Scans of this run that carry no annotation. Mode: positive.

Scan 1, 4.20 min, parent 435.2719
{"peaks": {"93.070": 4, "111.090": 3, "147.115": 3, "165.052": 3, "168.069": 3, "177.052": 3, "193.086": 5, "201.133": 3, "208.065": 3, "209.117": 5, "239.165": 4, "271.096": 6, "278.189": 4, "287.163": 9, "291.188": 6, "297.154": 3, "346.166": 3, "417.268": 8, "418.274": 6, "419.287": 3, "433.259": 12, "435.274": 100}}

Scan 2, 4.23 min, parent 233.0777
{"peaks": {"144.110": 7, "151.113": 14, "197.128": 18, "210.968": 18, "231.219": 11, "233.076": 100}}

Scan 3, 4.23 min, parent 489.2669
{"peaks": {"97.098": 44, "111.078": 37, "121.095": 48, "138.061": 53, "145.099": 36, "176.080": 60, "183.103": 100, "191.062": 52, "191.136": 40, "193.080": 49, "209.113": 53, "227.136": 42, "249.105": 38, "298.129": 37, "306.166": 40, "370.282": 43, "453.249": 56, "454.279": 54, "471.308": 53, "487.232": 56, "487.343": 63, "489.270": 80}}

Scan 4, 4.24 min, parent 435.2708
{"peaks": {"101.056": 3, "129.093": 2, "139.075": 3, "165.124": 3, "181.044": 4, "206.116": 2, "225.072": 4, "227.117": 2, "236.078": 4, "267.167": 3, "270.084": 2, "303.184": 3, "307.148": 2, "318.129": 3, "319.130": 2, "399.248": 5, "400.287": 2, "417.156": 4, "417.256": 5, "433.222": 7, "433.257": 16, "435.269": 100}}

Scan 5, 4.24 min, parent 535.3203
{"peaks": {"83.051": 8, "155.073": 6, "163.073": 5, "195.068": 5, "217.150": 6, "221.113": 5, "230.119": 6, "253.156": 5, "265.108": 6, "331.108": 7, "340.185": 6, "342.077": 6, "349.129": 9, "349.161": 7, "355.115": 7, "421.253": 7, "435.275": 6, "499.334": 6, "515.297": 7, "532.260": 5, "533.310": 32, "535.324": 100}}

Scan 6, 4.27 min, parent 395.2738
{"peaks": {"93.072": 52, "125.095": 72, "146.072": 48, "149.103": 51, "156.109": 57, "175.041": 53, "183.110": 52, "189.110": 50, "211.126": 51, "227.130": 61, "239.177": 50, "241.159": 51, "250.153": 48, "253.106": 55, "257.120": 48, "289.190": 49, "293.207": 59, "312.224": 59, "335.150": 48, "361.265": 58, "393.178": 48, "393.223": 100}}

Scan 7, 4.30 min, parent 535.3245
{"peaks": {"125.097": 25, "163.111": 20, "165.090": 22, "184.074": 19, "227.157": 17, "265.137": 17, "272.087": 18, "277.147": 31, "323.188": 19, "347.215": 19, "349.186": 17, "351.179": 18, "360.187": 27, "381.200": 17, "415.244": 18, "446.271": 16, "471.198": 16, "477.201": 20, "517.302": 24, "519.329": 25, "532.300": 23, "533.308": 100}}

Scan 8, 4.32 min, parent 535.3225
{"peaks": {"100.050": 13, "171.101": 16, "177.050": 12, "179.102": 14, "181.094": 19, "184.076": 14, "205.118": 12, "247.098": 14, "247.132": 13, "248.929": 15, "251.119": 15, "261.182": 13, "291.153": 14, "303.151": 12, "320.231": 13, "322.208": 15, "329.139": 15, "353.181": 13, "378.122": 12, "385.265": 14, "475.270": 16, "533.308": 100}}

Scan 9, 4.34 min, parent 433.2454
{"peaks": {"97.106": 13, "99.041": 21, "125.095": 12, "140.053": 10, "171.101": 19, "179.065": 11, "189.110": 44, "190.115": 10, "193.057": 17, "218.115": 9, "227.126": 100, "228.131": 12, "245.135": 80, "249.097": 11, "299.080": 9, "317.081": 10, "395.300": 10, "397.219": 12, "413.219": 10, "415.229": 81, "416.239": 42, "431.232": 19}}

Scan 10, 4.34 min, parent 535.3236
{"peaks": {"97.063": 10, "107.089": 13, "108.092": 14, "143.107": 15, "223.127": 9, "225.110": 19, "235.100": 10, "249.147": 9, "251.128": 11, "309.170": 17, "333.186": 10, "335.178": 11, "336.192": 13, "419.228": 22, "447.286": 11, "499.299": 10, "516.312": 10, "519.321": 11, "529.241": 10, "533.278": 28, "533.308": 37, "535.323": 100}}

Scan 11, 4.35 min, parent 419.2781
{"peaks": {"101.058": 30, "123.042": 50, "129.057": 28, "157.103": 23, "168.079": 23, "179.033": 32, "189.060": 24, "199.146": 26, "229.138": 26, "233.138": 22, "297.192": 31, "307.094": 23, "319.170": 23, "357.186": 23, "360.219": 28, "381.455": 27, "383.146": 35, "383.246": 24, "401.261": 64, "417.218": 52, "417.255": 51, "419.280": 100}}

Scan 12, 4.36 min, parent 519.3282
{"peaks": {"93.127": 12, "96.089": 12, "147.117": 14, "155.108": 16, "167.110": 14, "179.070": 12, "227.124": 13, "254.139": 13, "281.133": 18, "285.179": 13, "293.124": 13, "325.109": 17, "363.213": 15, "405.228": 14, "422.110": 14, "445.320": 11, "473.845": 12, "503.326": 15, "505.251": 12, "509.990": 11, "517.319": 27, "519.326": 100}}

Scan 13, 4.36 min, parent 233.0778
{"peaks": {"151.140": 14, "225.045": 15, "233.076": 100}}

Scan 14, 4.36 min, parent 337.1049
{"peaks": {"137.089": 8, "137.137": 20, "165.088": 15, "169.051": 11, "194.091": 12, "197.113": 11, "206.162": 13, "223.129": 9, "235.115": 11, "239.141": 9, "253.147": 13, "275.175": 14, "277.128": 12, "291.205": 12, "297.283": 9, "317.172": 8, "318.243": 11, "319.157": 13, "321.212": 12, "331.215": 9, "335.183": 23, "337.101": 100}}

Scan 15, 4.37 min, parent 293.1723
{"peaks": {"111.118": 14, "123.041": 18, "123.083": 11, "133.097": 16, "149.132": 12, "156.109": 15, "159.120": 15, "173.094": 16, "177.118": 14, "183.098": 14, "193.116": 23, "221.148": 13, "224.153": 13, "234.189": 11, "235.132": 11, "237.139": 13, "257.189": 13, "259.202": 11, "275.198": 18, "277.175": 18, "277.226": 12, "293.168": 100}}

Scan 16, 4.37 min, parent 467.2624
{"peaks": {"109.056": 13, "119.089": 20, "124.043": 12, "140.060": 13, "165.089": 25, "167.065": 17, "183.106": 22, "197.117": 13, "207.127": 13, "223.102": 14, "251.121": 26, "261.115": 13, "265.145": 14, "269.226": 15, "288.238": 17, "293.169": 13, "342.198": 13, "349.274": 13, "433.172": 12, "465.198": 16, "465.266": 48, "467.264": 100}}

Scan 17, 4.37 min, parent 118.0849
{"peaks": {"118.085": 100, "118.449": 6}}

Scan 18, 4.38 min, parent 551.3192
{"peaks": {"109.100": 17, "151.076": 17, "182.110": 21, "184.078": 17, "201.094": 18, "209.079": 17, "229.165": 26, "239.141": 17, "265.140": 44, "267.167": 17, "271.221": 17, "296.112": 17, "301.101": 19, "305.174": 20, "335.179": 42, "349.189": 17, "393.216": 20, "532.291": 22, "533.286": 19, "549.305": 81, "549.372": 50, "551.319": 100}}

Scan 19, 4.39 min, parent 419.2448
{"peaks": {"163.045": 12, "173.098": 13, "175.110": 17, "181.046": 30, "187.093": 15, "192.005": 14, "192.068": 16, "197.076": 13, "203.065": 13, "245.137": 19, "262.063": 14, "269.144": 13, "285.095": 13, "286.143": 15, "297.099": 13, "335.210": 15, "385.201": 15, "399.157": 16, "401.259": 13, "401.299": 12, "417.237": 16, "419.244": 100}}

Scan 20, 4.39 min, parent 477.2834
{"peaks": {"111.082": 17, "143.104": 15, "167.105": 21, "172.114": 16, "189.111": 16, "215.141": 13, "227.125": 24, "246.136": 15, "247.166": 15, "282.145": 18, "287.147": 27, "331.215": 13, "350.256": 15, "385.162": 13, "417.211": 17, "441.198": 14, "459.253": 20, "460.240": 16, "461.266": 23, "474.246": 17, "475.265": 79, "477.282": 100}}

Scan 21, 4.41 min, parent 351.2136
{"peaks": {"109.065": 6, "135.082": 5, "163.109": 4, "165.096": 4, "175.190": 5, "179.102": 4, "195.171": 5, "203.165": 6, "207.133": 7, "211.131": 5, "223.064": 5, "248.137": 4, "251.052": 5, "252.140": 5, "297.130": 6, "322.081": 5, "327.168": 5, "333.190": 5, "333.247": 5, "335.189": 6, "349.190": 16, "351.212": 100}}

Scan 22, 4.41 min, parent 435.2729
{"peaks": {"97.032": 8, "122.029": 11, "141.090": 7, "145.105": 11, "163.121": 9, "179.141": 8, "189.126": 8, "193.152": 7, "199.030": 7, "233.071": 7, "235.093": 7, "278.181": 7, "293.172": 12, "303.222": 8, "361.195": 7, "384.173": 8, "416.254": 11, "417.268": 13, "427.689": 8, "433.225": 41, "433.255": 44, "435.269": 100}}

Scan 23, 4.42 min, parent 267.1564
{"peaks": {"119.088": 8, "171.105": 5, "177.125": 4, "189.157": 6, "203.132": 8, "223.072": 8, "249.139": 5, "251.233": 5, "267.156": 100}}

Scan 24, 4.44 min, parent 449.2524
{"peaks": {"125.056": 9, "143.106": 12, "151.074": 10, "163.150": 9, "165.089": 9, "167.068": 10, "167.143": 10, "177.136": 11, "203.139": 10, "229.054": 11, "235.105": 12, "249.113": 11, "250.118": 9, "277.029": 12, "307.155": 11, "335.186": 12, "412.254": 10, "431.286": 14, "433.247": 15, "433.286": 15, "447.261": 16, "449.259": 100}}

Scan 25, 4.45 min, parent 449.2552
{"peaks": {"149.096": 12, "170.122": 15, "208.106": 12, "215.148": 12, "233.063": 16, "249.151": 23, "251.089": 12, "263.124": 14, "276.121": 13, "279.153": 13, "285.184": 12, "288.168": 15, "291.151": 12, "305.133": 12, "316.149": 20, "347.180": 14, "351.214": 18, "359.231": 14, "411.280": 12, "447.225": 36, "447.270": 76, "449.257": 100}}

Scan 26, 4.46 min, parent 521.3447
{"peaks": {"129.067": 9, "137.020": 9, "149.100": 11, "177.128": 9, "203.113": 9, "203.151": 9, "215.108": 9, "231.169": 11, "235.131": 12, "251.133": 11, "271.163": 9, "306.210": 9, "309.171": 8, "404.167": 9, "440.066": 10, "463.235": 15, "485.332": 9, "503.265": 10, "503.305": 16, "519.287": 58, "519.326": 48, "521.344": 100}}

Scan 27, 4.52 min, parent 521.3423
{"peaks": {"141.091": 7, "145.115": 8, "167.063": 8, "175.147": 7, "179.067": 8, "195.100": 7, "205.127": 10, "229.146": 9, "233.114": 9, "233.146": 9, "245.140": 9, "249.151": 7, "296.230": 7, "365.134": 7, "391.249": 9, "504.313": 9, "505.167": 9, "507.236": 8, "507.272": 11, "519.279": 25, "519.332": 46, "521.346": 100}}

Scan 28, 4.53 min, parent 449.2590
{"peaks": {"111.042": 24, "139.050": 57, "145.059": 26, "184.072": 23, "189.113": 20, "189.135": 19, "216.069": 20, "227.132": 30, "230.097": 23, "245.136": 32, "246.141": 23, "253.138": 22, "304.217": 21, "333.210": 22, "357.104": 19, "405.281": 25, "413.242": 25, "429.245": 100, "430.250": 23, "431.260": 25, "433.269": 19, "447.279": 44}}

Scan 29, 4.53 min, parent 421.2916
{"peaks": {"95.083": 6, "134.043": 5, "135.079": 4, "165.133": 6, "173.113": 4, "173.137": 4, "179.072": 7, "187.089": 7, "193.111": 4, "209.121": 5, "217.141": 6, "242.167": 5, "262.109": 4, "264.136": 6, "264.162": 5, "306.237": 4, "335.212": 5, "385.269": 6, "387.230": 4, "403.273": 5, "419.267": 26, "421.290": 100}}

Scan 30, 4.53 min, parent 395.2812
{"peaks": {"125.094": 29, "127.116": 39, "129.118": 35, "175.147": 41, "183.131": 28, "189.132": 65, "193.134": 36, "203.071": 27, "215.138": 30, "228.164": 30, "252.018": 27, "253.145": 28, "277.180": 37, "284.127": 39, "288.200": 32, "348.665": 27, "377.269": 100, "378.279": 59, "379.207": 51, "393.219": 39, "393.256": 30, "395.286": 57}}

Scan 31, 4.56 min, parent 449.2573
{"peaks": {"105.069": 9, "139.051": 8, "149.095": 9, "151.104": 8, "157.102": 9, "179.106": 12, "190.110": 9, "191.105": 11, "193.123": 19, "233.118": 15, "235.172": 10, "245.132": 17, "276.203": 9, "320.156": 9, "331.186": 10, "334.181": 9, "379.223": 10, "429.242": 9, "431.266": 16, "433.269": 18, "447.230": 31, "449.260": 100}}

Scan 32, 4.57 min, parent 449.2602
{"peaks": {"137.023": 10, "155.108": 6, "183.140": 4, "219.098": 6, "222.113": 5, "228.027": 5, "230.147": 6, "259.095": 4, "260.138": 4, "291.156": 6, "298.207": 5, "317.213": 5, "325.211": 5, "335.218": 6, "356.171": 5, "360.223": 6, "377.272": 5, "409.183": 5, "413.280": 5, "431.263": 6, "447.231": 26, "449.254": 100}}

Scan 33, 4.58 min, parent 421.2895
{"peaks": {"85.063": 8, "167.058": 8, "169.099": 8, "173.137": 7, "183.100": 8, "208.146": 7, "213.153": 6, "229.112": 6, "233.112": 7, "241.233": 8, "275.192": 7, "279.182": 8, "305.225": 7, "306.134": 11, "309.159": 7, "312.072": 6, "315.101": 6, "401.240": 9, "403.261": 6, "406.227": 8, "419.246": 25, "421.291": 100}}

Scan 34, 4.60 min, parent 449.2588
{"peaks": {"89.059": 12, "121.068": 13, "124.086": 12, "147.116": 13, "150.139": 12, "189.110": 16, "250.159": 13, "263.162": 12, "267.169": 15, "281.098": 15, "305.164": 13, "351.217": 14, "354.266": 16, "373.198": 14, "421.174": 16, "429.237": 12, "431.248": 14, "433.265": 18, "447.183": 13, "447.240": 21, "447.265": 31, "449.257": 100}}

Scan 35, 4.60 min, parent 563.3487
{"peaks": {"95.084": 16, "111.080": 13, "135.039": 16, "141.084": 15, "161.090": 13, "205.157": 19, "217.155": 15, "246.144": 20, "263.164": 15, "271.165": 15, "276.201": 13, "278.189": 14, "279.161": 13, "302.135": 15, "322.144": 19, "335.186": 18, "447.279": 25, "456.240": 15, "465.246": 13, "527.307": 21, "561.336": 64, "563.355": 100}}

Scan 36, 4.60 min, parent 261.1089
{"peaks": {"155.083": 9, "195.122": 5, "243.135": 11, "259.130": 10, "261.107": 100}}

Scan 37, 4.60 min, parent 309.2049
{"peaks": {"107.049": 100, "112.038": 79, "127.112": 90, "161.064": 50, "163.075": 91, "163.107": 76, "167.102": 57, "170.073": 54, "181.120": 57, "185.097": 51, "192.170": 49, "193.114": 54, "203.114": 81, "219.135": 89, "249.095": 51, "251.131": 88, "256.101": 56, "272.212": 51, "273.184": 91, "275.205": 78, "291.187": 73, "293.173": 53}}

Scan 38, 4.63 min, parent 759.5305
{"peaks": {"153.046": 4, "187.159": 3, "240.232": 100, "241.235": 28, "307.271": 5, "343.294": 81, "344.296": 24, "345.297": 5, "365.275": 24}}

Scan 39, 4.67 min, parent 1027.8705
{"peaks": {"240.231": 100, "241.235": 15, "343.294": 77, "344.296": 17, "365.273": 5, "685.578": 39, "686.586": 16, "687.592": 5}}

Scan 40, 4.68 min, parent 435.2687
{"peaks": {"165.086": 8, "183.097": 5, "185.130": 5, "189.088": 4, "195.133": 4, "237.153": 5, "240.232": 6, "246.185": 4, "264.149": 5, "284.200": 4, "336.180": 6, "341.198": 4, "352.119": 4, "352.148": 4, "361.154": 4, "377.223": 6, "392.184": 5, "402.191": 4, "415.230": 4, "417.267": 9, "433.263": 11, "435.268": 100}}

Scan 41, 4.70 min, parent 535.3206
{"peaks": {"133.089": 14, "139.076": 13, "161.062": 16, "177.056": 16, "184.071": 23, "191.184": 17, "219.093": 13, "250.143": 15, "256.156": 19, "307.156": 22, "393.224": 17, "419.239": 25, "431.274": 14, "433.280": 15, "459.280": 13, "461.241": 17, "477.253": 20, "501.348": 18, "518.320": 18, "519.343": 24, "533.305": 42, "535.327": 100}}

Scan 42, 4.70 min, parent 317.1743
{"peaks": {"81.067": 26, "96.087": 32, "97.102": 54, "99.114": 27, "111.114": 76, "128.150": 30, "149.064": 75, "149.131": 28, "150.062": 42, "167.074": 43, "193.085": 25, "195.209": 38, "207.106": 44, "213.117": 27, "213.161": 26, "251.205": 27, "277.183": 32, "278.185": 32, "299.160": 100, "300.160": 33, "301.216": 33, "315.238": 27}}

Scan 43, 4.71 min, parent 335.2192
{"peaks": {"105.029": 4, "109.104": 3, "125.092": 3, "135.115": 4, "137.053": 4, "150.068": 8, "151.070": 3, "159.114": 3, "161.096": 3, "169.027": 3, "172.101": 4, "196.047": 3, "223.162": 3, "235.056": 3, "261.183": 3, "267.131": 3, "277.177": 7, "317.212": 11, "318.177": 3, "318.206": 4, "333.146": 3, "335.218": 100}}

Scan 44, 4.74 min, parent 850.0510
{"peaks": {"123.073": 4, "177.090": 3, "200.091": 4, "237.144": 3, "237.960": 3, "270.218": 3, "299.934": 3, "344.308": 3, "353.125": 3, "357.199": 4, "431.941": 5, "447.234": 3, "471.962": 4, "482.004": 4, "537.221": 3, "563.964": 11, "675.985": 10, "676.995": 3, "808.000": 100, "808.997": 13, "847.428": 3, "850.048": 38}}

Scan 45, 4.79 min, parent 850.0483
{"peaks": {"125.101": 4, "143.106": 4, "145.100": 5, "154.125": 4, "161.098": 4, "181.102": 4, "227.921": 6, "228.909": 4, "236.962": 5, "288.999": 4, "319.935": 4, "320.923": 4, "359.947": 7, "451.954": 7, "543.975": 4, "563.977": 9, "583.968": 4, "675.991": 8, "807.999": 100, "809.009": 20, "810.007": 4, "850.048": 37}}

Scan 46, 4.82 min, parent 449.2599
{"peaks": {"99.041": 8, "121.035": 8, "133.104": 9, "139.047": 9, "140.083": 9, "168.037": 8, "183.103": 8, "183.141": 11, "191.089": 7, "212.108": 9, "239.161": 10, "265.197": 9, "411.266": 9, "411.340": 19, "415.275": 7, "431.251": 16, "432.252": 8, "433.243": 8, "433.287": 9, "447.229": 10, "447.259": 9, "449.265": 100}}

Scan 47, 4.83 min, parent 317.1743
{"peaks": {"97.102": 23, "119.089": 29, "123.077": 35, "149.057": 76, "150.058": 36, "151.099": 22, "171.114": 38, "175.117": 21, "187.146": 25, "191.142": 27, "199.120": 35, "207.098": 21, "211.108": 30, "222.104": 22, "239.162": 31, "251.159": 34, "261.177": 30, "277.177": 69, "289.095": 23, "298.178": 22, "299.170": 100, "300.161": 19}}

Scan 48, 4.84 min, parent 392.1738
{"peaks": {"127.081": 73, "139.080": 59, "174.067": 72, "175.116": 77, "180.096": 80, "187.113": 58, "193.165": 94, "215.125": 82, "223.135": 83, "271.176": 63, "285.029": 67, "309.146": 71, "311.232": 61, "317.237": 58, "329.230": 64, "331.072": 87, "339.230": 67, "349.130": 100, "349.164": 63, "351.151": 82, "375.214": 82, "375.243": 66}}

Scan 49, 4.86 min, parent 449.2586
{"peaks": {"99.043": 18, "125.092": 21, "133.109": 16, "171.085": 17, "173.094": 13, "190.095": 13, "228.154": 14, "233.075": 17, "233.119": 14, "243.213": 13, "250.161": 20, "275.203": 15, "327.214": 13, "335.166": 13, "382.227": 14, "384.267": 16, "387.252": 14, "416.282": 20, "432.255": 29, "447.230": 35, "447.275": 32, "449.253": 100}}

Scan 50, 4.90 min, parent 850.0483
{"peaks": {"169.087": 5, "227.925": 6, "271.183": 5, "272.254": 5, "273.149": 4, "275.133": 5, "290.925": 4, "297.111": 7, "304.944": 4, "319.936": 6, "359.966": 4, "375.198": 5, "471.954": 6, "544.992": 4, "649.387": 4, "675.989": 29, "676.990": 5, "695.980": 7, "808.000": 100, "808.993": 21, "847.456": 4, "850.047": 58}}

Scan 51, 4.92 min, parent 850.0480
{"peaks": {"97.062": 5, "163.116": 5, "180.972": 5, "191.105": 7, "227.163": 6, "236.966": 5, "250.909": 5, "272.255": 6, "319.925": 9, "351.258": 6, "411.954": 6, "425.266": 6, "431.953": 7, "451.944": 6, "503.976": 5, "543.966": 7, "675.985": 11, "696.013": 5, "808.001": 100, "809.005": 30, "810.018": 6, "850.044": 52}}

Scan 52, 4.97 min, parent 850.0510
{"peaks": {"189.131": 6, "195.120": 5, "280.266": 11, "288.004": 5, "297.110": 5, "297.918": 7, "299.929": 5, "309.215": 5, "316.284": 18, "348.983": 5, "352.234": 6, "369.177": 4, "402.988": 6, "430.959": 5, "513.259": 6, "624.297": 5, "675.983": 7, "676.997": 7, "807.997": 100, "808.994": 11, "848.470": 5, "850.053": 36}}

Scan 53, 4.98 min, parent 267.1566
{"peaks": {"122.105": 15, "123.079": 13, "127.107": 14, "145.102": 12, "207.133": 5, "209.110": 8, "221.124": 16, "233.144": 11, "249.152": 27, "251.157": 11, "267.156": 100}}

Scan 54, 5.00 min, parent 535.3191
{"peaks": {"143.103": 11, "185.120": 12, "191.104": 27, "197.130": 10, "217.121": 19, "275.199": 11, "319.189": 11, "326.205": 12, "338.217": 12, "397.199": 10, "435.281": 12, "437.239": 11, "452.272": 11, "457.252": 11, "473.297": 12, "492.287": 13, "501.243": 11, "501.340": 12, "515.334": 18, "533.306": 94, "533.386": 12, "535.322": 100}}

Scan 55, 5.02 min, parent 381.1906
{"peaks": {"103.034": 22, "105.031": 35, "109.103": 26, "149.060": 64, "209.155": 20, "211.129": 14, "213.129": 20, "215.122": 100, "217.134": 17, "223.161": 14, "231.137": 18, "233.154": 14, "259.152": 22, "271.122": 16, "283.152": 14, "309.213": 14, "321.149": 29, "321.262": 21, "322.079": 14, "365.229": 29, "379.245": 37, "379.301": 62}}

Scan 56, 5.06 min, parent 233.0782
{"peaks": {"173.132": 4, "176.083": 4, "233.078": 100}}

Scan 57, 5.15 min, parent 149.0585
{"peaks": {"106.071": 21, "149.060": 100}}

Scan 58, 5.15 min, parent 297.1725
{"peaks": {"85.099": 100, "86.105": 23, "97.099": 25, "99.114": 29, "109.100": 14, "113.133": 23, "114.139": 16, "135.076": 14, "139.112": 17, "143.001": 41, "155.177": 26, "161.014": 14, "189.113": 17, "190.120": 15, "208.149": 15, "213.116": 25, "257.248": 37, "259.205": 14, "277.220": 27, "278.217": 46, "279.226": 41, "295.224": 66}}

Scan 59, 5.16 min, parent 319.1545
{"peaks": {"99.046": 10, "111.083": 8, "111.114": 12, "123.077": 8, "139.144": 11, "145.099": 10, "149.093": 6, "175.145": 9, "179.082": 9, "186.091": 7, "194.157": 6, "207.144": 10, "210.099": 7, "219.207": 5, "223.113": 7, "239.195": 100, "240.201": 25, "261.184": 5, "275.198": 7, "276.162": 10, "302.218": 11, "317.292": 5}}

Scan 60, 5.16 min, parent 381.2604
{"peaks": {"83.049": 10, "99.045": 9, "127.073": 13, "162.153": 7, "167.110": 10, "173.132": 8, "191.107": 8, "193.155": 7, "207.102": 7, "208.145": 7, "209.158": 13, "221.104": 8, "226.156": 12, "227.140": 7, "260.066": 8, "262.226": 8, "269.148": 7, "275.229": 8, "283.239": 7, "353.186": 7, "379.250": 22, "381.259": 100}}

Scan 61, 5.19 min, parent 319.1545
{"peaks": {"85.104": 24, "97.099": 16, "99.115": 13, "111.119": 21, "125.128": 13, "131.083": 13, "135.123": 21, "139.143": 41, "153.178": 19, "162.089": 18, "175.144": 20, "193.083": 20, "197.130": 19, "199.105": 16, "207.104": 13, "239.197": 100, "240.198": 33, "254.215": 13, "277.094": 12, "299.256": 14, "302.220": 28, "317.247": 42}}

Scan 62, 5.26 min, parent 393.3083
{"peaks": {"81.068": 4, "109.058": 5, "123.043": 4, "126.055": 9, "139.116": 4, "169.090": 4, "183.092": 5, "191.145": 5, "217.123": 4, "222.120": 4, "225.126": 4, "226.144": 4, "268.264": 4, "277.215": 5, "290.240": 15, "331.158": 5, "335.294": 10, "336.300": 6, "374.710": 4, "376.238": 4, "377.268": 8, "393.304": 100}}

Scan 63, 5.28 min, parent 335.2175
{"peaks": {"107.085": 63, "112.045": 100, "125.101": 59, "172.121": 54, "173.112": 72, "174.131": 93, "179.106": 88, "190.093": 58, "193.115": 64, "209.135": 70, "219.101": 58, "223.136": 87, "227.138": 49, "235.146": 79, "253.111": 72, "275.203": 80, "297.239": 50, "299.198": 58, "317.225": 70, "333.171": 68, "333.213": 78, "333.314": 53}}

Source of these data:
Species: Homo sapiens
Instrument: maXis
Study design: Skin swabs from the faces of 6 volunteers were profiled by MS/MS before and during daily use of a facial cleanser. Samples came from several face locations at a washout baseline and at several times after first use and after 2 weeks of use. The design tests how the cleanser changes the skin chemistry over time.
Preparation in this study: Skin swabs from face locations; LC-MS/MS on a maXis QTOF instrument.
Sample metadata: treatment: Colgate facial cleanser; time: day 1, 0 hours after first use; material: facial skin swab
Data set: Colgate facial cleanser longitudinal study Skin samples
